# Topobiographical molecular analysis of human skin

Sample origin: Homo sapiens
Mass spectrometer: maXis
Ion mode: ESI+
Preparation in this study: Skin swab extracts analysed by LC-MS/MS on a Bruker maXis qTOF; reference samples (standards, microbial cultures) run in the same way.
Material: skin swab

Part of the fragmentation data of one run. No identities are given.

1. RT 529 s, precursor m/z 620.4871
620.482(1.00)
617.436(0.27)
618.462(0.16)
327.765(0.15)
616.929(0.14)
612.469(0.14)
618.421(0.14)
255.241(0.12)
231.194(0.11)
291.215(0.09)
233.173(0.09)
380.311(0.09)
453.345(0.07)
270.221(0.07)
280.204(0.07)
371.802(0.07)
133.100(0.07)
309.703(0.07)

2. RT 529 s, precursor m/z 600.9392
598.456(1.00)
173.151(0.78)
598.958(0.75)
231.193(0.75)
597.954(0.63)
269.718(0.52)
115.110(0.38)
272.197(0.37)
175.131(0.30)
185.132(0.30)
117.090(0.29)
214.154(0.29)
233.174(0.29)
298.738(0.29)
330.239(0.29)
270.223(0.28)
600.935(0.26)
301.216(0.24)

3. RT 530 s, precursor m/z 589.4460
173.153(1.00)
233.173(0.48)
231.193(0.48)
175.134(0.41)
115.111(0.37)
291.215(0.33)
349.256(0.22)
289.237(0.19)
581.415(0.17)
117.090(0.16)
407.295(0.16)
174.156(0.15)
118.093(0.14)
523.382(0.13)
465.344(0.12)
587.318(0.12)
159.136(0.11)
408.302(0.11)

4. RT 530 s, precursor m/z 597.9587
597.955(1.00)
173.152(0.37)
269.717(0.27)
231.195(0.27)
115.111(0.19)
117.090(0.19)
298.740(0.16)
233.174(0.14)
272.195(0.13)
327.760(0.12)
175.132(0.11)
270.216(0.10)
214.154(0.10)
299.240(0.09)
243.172(0.09)
289.234(0.09)
328.261(0.07)
463.361(0.07)

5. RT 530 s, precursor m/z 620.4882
620.484(1.00)
616.930(0.19)
115.110(0.10)
617.937(0.10)
611.971(0.07)
173.153(0.06)
617.438(0.05)
617.394(0.05)
618.396(0.05)
609.429(0.05)
612.468(0.04)
618.480(0.04)
608.920(0.04)
117.089(0.04)
618.432(0.04)
609.911(0.03)
616.986(0.03)
598.454(0.03)

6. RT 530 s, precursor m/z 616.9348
616.933(1.00)
608.924(0.21)
173.155(0.15)
608.427(0.15)
613.427(0.13)
609.423(0.10)
612.929(0.09)
611.966(0.08)
115.110(0.08)
117.091(0.07)
233.166(0.07)
614.470(0.07)
612.470(0.06)
613.754(0.06)
255.231(0.06)
597.953(0.05)
314.300(0.05)
609.925(0.05)

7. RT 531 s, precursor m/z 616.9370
616.932(1.00)
611.965(0.17)
613.432(0.16)
173.151(0.16)
608.419(0.10)
115.111(0.10)
598.457(0.09)
231.195(0.09)
597.956(0.08)
612.471(0.06)
280.178(0.06)
613.926(0.06)
117.090(0.05)
608.921(0.05)
609.414(0.05)
609.919(0.05)
612.980(0.05)
501.327(0.04)

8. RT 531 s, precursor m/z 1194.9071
1194.903(1.00)
117.091(0.06)
785.536(0.03)
786.057(0.03)
706.461(0.02)
707.851(0.02)
290.250(0.02)
355.129(0.02)
359.051(0.02)
175.125(0.02)
553.650(0.02)
173.152(0.02)
1152.364(0.02)
115.108(0.02)
116.112(0.02)
347.284(0.02)
521.401(0.02)
231.190(0.02)

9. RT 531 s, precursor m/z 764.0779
173.152(1.00)
117.090(0.69)
175.132(0.58)
233.174(0.45)
115.110(0.29)
231.194(0.22)
291.215(0.20)
176.134(0.14)
349.257(0.14)
289.236(0.10)
234.179(0.08)
174.152(0.07)
159.138(0.06)
203.162(0.06)
292.218(0.06)
407.299(0.06)
157.121(0.06)
465.340(0.06)

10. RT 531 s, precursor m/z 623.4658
620.984(1.00)
620.483(0.94)
623.463(0.57)
621.487(0.52)
611.971(0.14)
619.908(0.11)
173.153(0.10)
612.475(0.09)
620.917(0.07)
231.192(0.06)
620.415(0.06)
233.169(0.06)
598.452(0.05)
612.978(0.05)
600.425(0.04)
115.109(0.04)
117.088(0.04)
619.123(0.03)

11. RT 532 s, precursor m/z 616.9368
616.930(1.00)
611.971(0.14)
608.417(0.13)
613.429(0.12)
608.921(0.08)
173.152(0.08)
115.111(0.07)
612.472(0.07)
117.090(0.07)
597.950(0.06)
609.425(0.06)
613.932(0.05)
309.205(0.05)
613.976(0.04)
610.419(0.04)
231.195(0.03)
612.978(0.03)
347.280(0.03)

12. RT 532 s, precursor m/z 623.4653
620.987(1.00)
620.484(0.87)
623.462(0.51)
621.486(0.48)
612.473(0.13)
231.194(0.09)
611.967(0.09)
173.155(0.09)
619.915(0.08)
620.410(0.07)
597.952(0.07)
117.091(0.05)
620.916(0.05)
289.239(0.05)
115.110(0.05)
620.347(0.04)
621.426(0.04)
598.447(0.04)

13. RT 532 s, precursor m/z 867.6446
867.657(1.00)
785.548(0.58)
786.050(0.43)
173.153(0.23)
786.562(0.19)
117.090(0.18)
784.069(0.17)
783.571(0.15)
783.079(0.12)
787.062(0.11)
446.324(0.08)
175.132(0.08)
231.191(0.06)
794.034(0.06)
864.996(0.06)
115.109(0.06)
503.369(0.06)
279.233(0.05)

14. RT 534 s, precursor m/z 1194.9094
1194.905(1.00)
115.113(0.05)
117.090(0.03)
173.150(0.03)
1178.870(0.03)
786.578(0.02)
289.238(0.02)
610.911(0.02)
230.940(0.02)
785.559(0.02)
611.408(0.02)
786.061(0.02)
1142.404(0.02)
99.079(0.02)
290.237(0.02)
776.208(0.02)
1114.215(0.02)
347.281(0.02)

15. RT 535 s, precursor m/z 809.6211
809.614(1.00)
611.924(0.27)
173.152(0.19)
785.541(0.17)
611.428(0.17)
115.109(0.16)
117.089(0.11)
233.171(0.10)
407.296(0.09)
806.097(0.08)
808.107(0.08)
585.433(0.07)
217.192(0.07)
227.199(0.07)
250.215(0.07)
498.403(0.07)
783.893(0.07)
101.063(0.07)

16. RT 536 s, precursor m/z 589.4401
173.152(1.00)
233.174(0.48)
115.111(0.43)
291.215(0.31)
175.131(0.30)
231.194(0.29)
117.089(0.21)
174.155(0.20)
349.256(0.16)
407.297(0.11)
289.237(0.10)
523.380(0.10)
159.134(0.08)
581.416(0.08)
347.279(0.08)
191.161(0.07)
203.160(0.07)
465.338(0.07)

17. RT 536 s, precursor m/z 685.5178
685.513(1.00)
677.007(0.17)
611.418(0.11)
682.984(0.11)
677.505(0.09)
612.425(0.08)
157.120(0.08)
677.991(0.06)
683.987(0.06)
175.129(0.05)
331.244(0.05)
679.474(0.05)
116.123(0.04)
241.196(0.04)
356.918(0.04)
117.094(0.04)
328.755(0.04)
611.930(0.04)

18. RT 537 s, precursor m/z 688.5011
685.518(1.00)
688.493(1.00)
686.015(0.65)
686.516(0.38)
157.121(0.28)
611.416(0.22)
685.447(0.21)
233.171(0.19)
117.090(0.14)
677.509(0.12)
611.920(0.11)
215.166(0.10)
216.173(0.10)
518.699(0.09)
627.907(0.09)
189.963(0.09)
331.226(0.09)
612.503(0.09)

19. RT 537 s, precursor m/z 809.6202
809.615(1.00)
173.153(0.15)
231.197(0.08)
233.177(0.07)
117.091(0.06)
115.112(0.06)
159.141(0.04)
775.060(0.04)
801.100(0.04)
291.211(0.03)
808.112(0.03)
157.122(0.03)
175.133(0.03)
145.119(0.03)
482.361(0.02)
555.926(0.02)
803.569(0.02)
269.731(0.02)

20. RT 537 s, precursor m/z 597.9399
173.152(1.00)
269.717(0.52)
115.110(0.50)
231.194(0.50)
298.740(0.45)
327.761(0.27)
272.195(0.26)
243.174(0.24)
117.090(0.24)
289.235(0.22)
233.174(0.22)
174.157(0.20)
301.217(0.16)
291.215(0.14)
175.131(0.13)
290.239(0.13)
214.155(0.13)
241.199(0.12)

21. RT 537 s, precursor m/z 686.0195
686.015(1.00)
157.122(0.23)
684.511(0.18)
684.052(0.17)
215.163(0.16)
291.211(0.15)
677.502(0.15)
611.421(0.14)
117.089(0.13)
676.944(0.11)
682.466(0.11)
233.176(0.10)
241.193(0.10)
274.203(0.10)
324.089(0.10)
426.328(0.10)
683.508(0.10)
301.221(0.09)

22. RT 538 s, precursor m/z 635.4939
635.489(1.00)
626.974(0.23)
627.473(0.13)
173.151(0.10)
629.452(0.10)
115.111(0.09)
627.977(0.09)
629.957(0.08)
231.198(0.08)
199.130(0.08)
269.716(0.08)
243.172(0.06)
117.089(0.05)
633.774(0.05)
321.257(0.04)
234.186(0.04)
298.746(0.04)
628.469(0.04)

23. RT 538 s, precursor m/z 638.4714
635.489(1.00)
635.989(0.69)
638.468(0.65)
636.492(0.35)
173.151(0.21)
626.971(0.13)
629.455(0.10)
627.479(0.08)
233.174(0.07)
327.759(0.07)
629.954(0.06)
627.974(0.06)
115.109(0.06)
175.130(0.05)
117.089(0.05)
231.194(0.05)
291.214(0.05)
347.273(0.05)

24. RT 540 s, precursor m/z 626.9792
626.974(1.00)
173.152(0.62)
231.195(0.33)
115.110(0.24)
269.720(0.23)
117.090(0.23)
298.737(0.21)
328.260(0.18)
233.175(0.17)
272.193(0.17)
625.456(0.17)
327.759(0.15)
243.175(0.15)
270.220(0.14)
289.238(0.13)
232.197(0.13)
330.235(0.12)
347.275(0.11)

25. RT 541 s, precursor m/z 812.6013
810.115(1.00)
809.614(0.80)
810.618(0.56)
812.593(0.49)
173.152(0.16)
115.111(0.08)
117.090(0.07)
233.172(0.05)
231.194(0.04)
175.133(0.03)

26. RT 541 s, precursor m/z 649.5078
649.505(1.00)
646.956(0.15)
647.455(0.14)
646.456(0.14)
645.951(0.12)
337.101(0.12)
173.151(0.09)
647.972(0.09)
115.111(0.09)
231.195(0.08)
638.440(0.06)
627.465(0.06)
641.492(0.06)
629.382(0.04)
233.173(0.04)
125.130(0.04)
166.125(0.04)
285.282(0.04)

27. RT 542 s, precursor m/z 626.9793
626.975(1.00)
173.152(0.49)
231.195(0.24)
115.110(0.20)
269.719(0.19)
117.090(0.17)
233.174(0.17)
298.739(0.14)
327.762(0.13)
272.195(0.11)
214.156(0.10)
347.278(0.10)
243.174(0.08)
289.238(0.07)
299.242(0.07)
270.220(0.07)
175.131(0.06)
301.216(0.06)

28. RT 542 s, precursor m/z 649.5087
649.504(1.00)
645.949(0.22)
646.453(0.12)
647.454(0.08)
646.955(0.06)
231.196(0.06)
173.153(0.06)
640.993(0.05)
117.091(0.03)
647.951(0.03)
641.987(0.03)
647.408(0.02)
637.443(0.02)
641.486(0.02)
175.131(0.02)
289.236(0.02)
272.192(0.02)
645.522(0.02)

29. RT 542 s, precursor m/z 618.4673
173.153(1.00)
291.212(0.36)
231.195(0.32)
175.132(0.30)
233.173(0.28)
117.090(0.25)
115.110(0.19)
349.260(0.19)
347.276(0.14)
289.233(0.12)
159.136(0.11)
174.156(0.11)
232.194(0.10)
465.342(0.10)
466.338(0.10)
203.166(0.10)
234.177(0.10)
116.113(0.09)

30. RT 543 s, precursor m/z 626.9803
626.975(1.00)
173.152(0.41)
231.195(0.23)
115.110(0.19)
298.740(0.19)
269.719(0.17)
233.174(0.14)
327.759(0.13)
270.219(0.11)
117.090(0.11)
175.131(0.11)
289.236(0.08)
299.241(0.08)
356.780(0.06)
272.196(0.06)
214.155(0.06)
301.218(0.05)
385.805(0.05)

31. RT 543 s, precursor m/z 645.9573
645.955(1.00)
173.151(0.13)
642.447(0.12)
641.491(0.12)
637.943(0.12)
637.439(0.08)
641.948(0.07)
640.993(0.06)
115.112(0.06)
638.439(0.06)
117.092(0.05)
231.200(0.04)
280.183(0.04)
175.133(0.04)
627.480(0.04)
233.175(0.03)
289.239(0.03)
642.952(0.03)

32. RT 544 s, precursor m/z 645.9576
645.953(1.00)
173.152(0.12)
642.449(0.09)
115.111(0.09)
637.432(0.08)
637.940(0.08)
640.990(0.07)
641.945(0.07)
117.090(0.04)
642.946(0.04)
231.192(0.03)
280.182(0.03)
642.994(0.03)
638.436(0.03)
626.974(0.03)
233.173(0.02)
309.204(0.02)
232.193(0.02)

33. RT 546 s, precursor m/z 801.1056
801.101(1.00)
173.152(0.58)
231.194(0.50)
233.174(0.31)
115.110(0.22)
117.090(0.19)
289.236(0.18)
347.277(0.16)
640.948(0.16)
327.758(0.13)
640.442(0.13)
298.740(0.13)
175.131(0.11)
356.774(0.10)
269.718(0.08)
798.602(0.08)
174.157(0.08)
798.075(0.07)

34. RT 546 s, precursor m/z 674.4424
640.442(1.00)
640.943(0.73)
641.448(0.29)
671.997(0.20)
145.117(0.14)
672.492(0.14)
667.052(0.12)
671.497(0.11)
654.936(0.10)
627.473(0.10)
659.040(0.09)
655.428(0.09)
305.089(0.08)
641.960(0.08)
655.937(0.08)
298.240(0.07)
302.707(0.07)
626.995(0.07)

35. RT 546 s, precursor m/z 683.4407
640.443(1.00)
640.943(0.71)
641.446(0.32)
683.438(0.24)
641.942(0.13)
622.920(0.11)
659.419(0.10)
157.125(0.08)
681.508(0.07)
231.190(0.07)
255.262(0.07)
502.383(0.07)
677.927(0.07)
139.917(0.07)
331.102(0.07)
511.286(0.07)
629.447(0.07)
650.459(0.07)

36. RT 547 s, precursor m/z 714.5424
714.535(1.00)
640.446(0.69)
640.948(0.40)
641.446(0.22)
711.906(0.19)
711.402(0.14)
706.532(0.14)
648.945(0.13)
706.014(0.13)
641.946(0.13)
710.897(0.13)
157.119(0.12)
311.213(0.12)
712.591(0.12)
357.144(0.10)
658.913(0.10)
115.073(0.09)
177.117(0.09)

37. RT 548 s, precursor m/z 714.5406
714.537(1.00)
640.443(0.45)
640.948(0.33)
712.699(0.19)
706.521(0.16)
712.954(0.16)
712.002(0.15)
707.017(0.14)
638.456(0.13)
712.912(0.13)
712.507(0.12)
115.074(0.11)
706.027(0.11)
708.992(0.11)
713.007(0.11)
280.184(0.09)
315.197(0.09)
109.094(0.08)

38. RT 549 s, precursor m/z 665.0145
665.011(1.00)
655.993(0.29)
117.091(0.25)
663.513(0.25)
658.810(0.20)
115.111(0.19)
173.152(0.19)
657.165(0.16)
656.820(0.15)
662.826(0.15)
658.469(0.14)
662.498(0.13)
657.500(0.13)
389.246(0.12)
656.495(0.11)
157.121(0.11)
659.468(0.10)
199.172(0.10)

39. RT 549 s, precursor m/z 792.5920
173.153(1.00)
231.194(0.63)
289.238(0.36)
175.132(0.34)
115.110(0.30)
117.089(0.30)
227.199(0.26)
349.258(0.20)
233.173(0.19)
792.589(0.18)
290.234(0.16)
291.217(0.16)
523.386(0.15)
347.271(0.13)
791.056(0.13)
305.230(0.13)
677.996(0.12)
348.280(0.11)

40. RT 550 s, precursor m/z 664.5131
664.508(1.00)
655.993(0.18)
173.154(0.13)
117.091(0.11)
658.472(0.11)
657.154(0.10)
662.832(0.09)
656.499(0.08)
659.149(0.08)
175.134(0.07)
231.196(0.06)
563.377(0.06)
658.820(0.06)
662.497(0.06)
115.073(0.06)
115.111(0.05)
371.240(0.04)
657.001(0.04)

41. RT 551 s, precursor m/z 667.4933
664.509(1.00)
665.011(0.82)
667.488(0.61)
665.512(0.45)
656.497(0.15)
115.110(0.12)
656.995(0.12)
117.090(0.10)
655.996(0.10)
173.151(0.10)
659.157(0.06)
233.173(0.06)
640.444(0.05)
231.195(0.05)
664.144(0.05)
299.240(0.04)
664.815(0.04)
657.481(0.04)

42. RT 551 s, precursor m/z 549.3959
549.393(1.00)
541.727(0.78)
547.405(0.77)
547.741(0.73)
173.154(0.71)
542.062(0.57)
214.153(0.45)
115.110(0.38)
233.175(0.37)
543.714(0.34)
301.213(0.31)
175.134(0.30)
243.173(0.27)
269.715(0.25)
540.741(0.23)
543.381(0.23)
117.089(0.23)
272.200(0.22)

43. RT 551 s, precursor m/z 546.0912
541.730(1.00)
542.068(0.56)
243.175(0.54)
173.152(0.45)
543.381(0.41)
272.199(0.38)
214.154(0.34)
540.079(0.33)
327.765(0.30)
540.412(0.29)
233.175(0.29)
185.133(0.28)
115.111(0.28)
269.718(0.27)
117.088(0.25)
299.239(0.23)
546.098(0.23)
539.913(0.22)

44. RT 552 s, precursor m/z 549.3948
549.390(1.00)
547.742(0.93)
547.406(0.71)
541.733(0.55)
214.157(0.41)
272.196(0.41)
301.215(0.39)
173.152(0.38)
269.715(0.36)
542.067(0.35)
542.400(0.26)
233.174(0.26)
115.110(0.25)
185.133(0.25)
543.384(0.24)
243.177(0.23)
543.718(0.18)
117.091(0.17)

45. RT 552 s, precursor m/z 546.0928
540.412(1.00)
541.729(1.00)
542.065(0.95)
243.176(0.72)
542.397(0.65)
173.153(0.59)
272.196(0.59)
231.193(0.56)
233.172(0.52)
214.156(0.50)
115.110(0.46)
543.379(0.44)
540.077(0.43)
269.717(0.43)
117.091(0.39)
542.735(0.35)
544.044(0.35)
298.735(0.34)

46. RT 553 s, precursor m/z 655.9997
655.997(1.00)
173.151(0.44)
231.196(0.36)
269.719(0.35)
298.738(0.30)
117.091(0.29)
356.783(0.26)
115.112(0.18)
299.238(0.18)
327.761(0.16)
347.276(0.14)
289.236(0.14)
328.263(0.13)
175.130(0.12)
652.478(0.12)
272.196(0.11)
214.152(0.10)
270.219(0.09)

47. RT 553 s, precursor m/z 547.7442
547.741(1.00)
540.411(0.91)
542.062(0.84)
541.729(0.62)
173.153(0.53)
543.385(0.45)
214.152(0.44)
117.089(0.40)
272.197(0.39)
542.395(0.36)
543.715(0.34)
269.717(0.34)
115.110(0.31)
298.740(0.31)
233.170(0.29)
545.753(0.28)
243.175(0.26)
540.073(0.24)

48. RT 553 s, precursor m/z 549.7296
547.741(1.00)
542.061(0.81)
541.726(0.69)
547.402(0.69)
214.153(0.59)
301.218(0.49)
173.153(0.48)
543.382(0.46)
542.399(0.45)
548.073(0.44)
233.174(0.40)
243.176(0.40)
272.198(0.38)
549.727(0.33)
269.719(0.28)
381.281(0.23)
505.332(0.23)
543.717(0.21)

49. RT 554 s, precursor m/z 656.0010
655.997(1.00)
173.152(0.40)
231.195(0.26)
298.738(0.21)
269.717(0.18)
115.110(0.16)
327.759(0.15)
233.173(0.14)
117.090(0.13)
175.132(0.11)
289.235(0.11)
243.174(0.08)
356.782(0.08)
272.191(0.08)
405.319(0.07)
174.154(0.07)
347.276(0.06)
270.216(0.06)

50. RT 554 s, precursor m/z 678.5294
678.526(1.00)
675.474(0.15)
675.977(0.10)
676.473(0.10)
674.974(0.08)
173.152(0.06)
115.113(0.06)
337.103(0.05)
117.090(0.04)
670.003(0.04)
365.133(0.03)
670.511(0.03)
671.020(0.03)
255.230(0.03)
366.136(0.03)
607.389(0.03)
656.496(0.03)
175.183(0.02)

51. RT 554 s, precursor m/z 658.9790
655.996(1.00)
656.499(0.79)
173.152(0.53)
656.997(0.50)
658.970(0.39)
115.111(0.31)
231.195(0.28)
269.717(0.27)
117.090(0.26)
298.738(0.22)
175.132(0.20)
327.760(0.19)
233.175(0.18)
289.235(0.17)
301.216(0.17)
174.158(0.15)
243.176(0.12)
299.240(0.12)

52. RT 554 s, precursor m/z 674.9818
674.977(1.00)
671.473(0.27)
173.153(0.23)
115.112(0.16)
669.997(0.15)
671.028(0.13)
670.518(0.11)
670.966(0.09)
640.934(0.09)
231.196(0.08)
337.098(0.08)
666.453(0.08)
671.988(0.08)
365.133(0.07)
666.962(0.07)
673.460(0.07)
672.492(0.07)
426.776(0.06)

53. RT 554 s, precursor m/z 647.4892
173.153(1.00)
233.174(0.48)
291.216(0.38)
117.090(0.34)
407.299(0.33)
231.196(0.33)
175.133(0.32)
115.111(0.23)
645.468(0.22)
349.254(0.20)
292.220(0.18)
639.493(0.16)
115.073(0.16)
465.339(0.15)
474.342(0.15)
289.236(0.14)
234.179(0.14)
366.290(0.13)

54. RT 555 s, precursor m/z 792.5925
173.153(1.00)
231.195(0.50)
289.236(0.42)
233.173(0.38)
792.586(0.28)
115.111(0.27)
174.154(0.26)
117.091(0.22)
175.132(0.20)
349.257(0.19)
232.197(0.16)
290.242(0.15)
291.214(0.13)
347.281(0.11)
405.320(0.11)
407.296(0.11)
281.246(0.10)
348.285(0.09)

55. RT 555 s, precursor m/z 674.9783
674.975(1.00)
670.974(0.16)
671.472(0.13)
173.152(0.10)
231.195(0.09)
670.514(0.09)
115.112(0.09)
670.014(0.06)
666.459(0.06)
671.973(0.05)
281.184(0.05)
255.232(0.04)
175.136(0.04)
672.973(0.04)
108.089(0.04)
233.177(0.04)
672.473(0.04)
672.508(0.04)

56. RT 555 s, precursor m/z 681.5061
679.027(1.00)
678.527(0.93)
681.506(0.34)
679.529(0.31)
677.956(0.10)
678.953(0.09)
173.152(0.07)
670.016(0.06)
677.453(0.06)
115.110(0.05)
670.517(0.05)
678.461(0.05)
655.995(0.04)
231.191(0.04)
117.089(0.03)

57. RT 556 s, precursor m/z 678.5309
678.527(1.00)
675.477(0.17)
675.977(0.14)
674.972(0.13)
676.478(0.09)
173.152(0.06)
670.014(0.04)
115.112(0.03)
117.091(0.03)
255.231(0.02)
656.497(0.02)
670.513(0.02)
291.216(0.02)
676.974(0.02)
337.104(0.02)
365.134(0.01)
231.193(0.01)
175.133(0.01)

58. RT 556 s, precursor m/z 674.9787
674.976(1.00)
670.968(0.25)
671.474(0.19)
115.111(0.10)
173.152(0.09)
670.009(0.09)
666.464(0.07)
671.965(0.07)
666.965(0.07)
670.516(0.06)
672.517(0.05)
117.092(0.04)
233.178(0.04)
231.192(0.04)
672.021(0.03)
656.008(0.03)
670.461(0.03)
174.152(0.03)

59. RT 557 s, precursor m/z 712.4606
669.466(1.00)
712.452(0.30)
669.966(0.30)
670.464(0.24)
669.563(0.12)
687.434(0.11)
709.558(0.09)
153.086(0.08)
670.959(0.07)
337.106(0.07)
542.818(0.07)
541.327(0.07)
656.488(0.07)
686.405(0.07)
372.208(0.07)
516.379(0.07)
652.404(0.07)
670.113(0.07)

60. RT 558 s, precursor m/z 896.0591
814.568(1.00)
815.072(0.67)
815.571(0.45)
812.090(0.33)
812.594(0.22)
813.091(0.12)
669.467(0.11)
810.113(0.09)
816.078(0.08)
173.152(0.07)
893.495(0.07)
814.096(0.06)
810.614(0.06)
669.966(0.05)
813.594(0.04)
817.052(0.04)
894.027(0.04)
117.089(0.04)
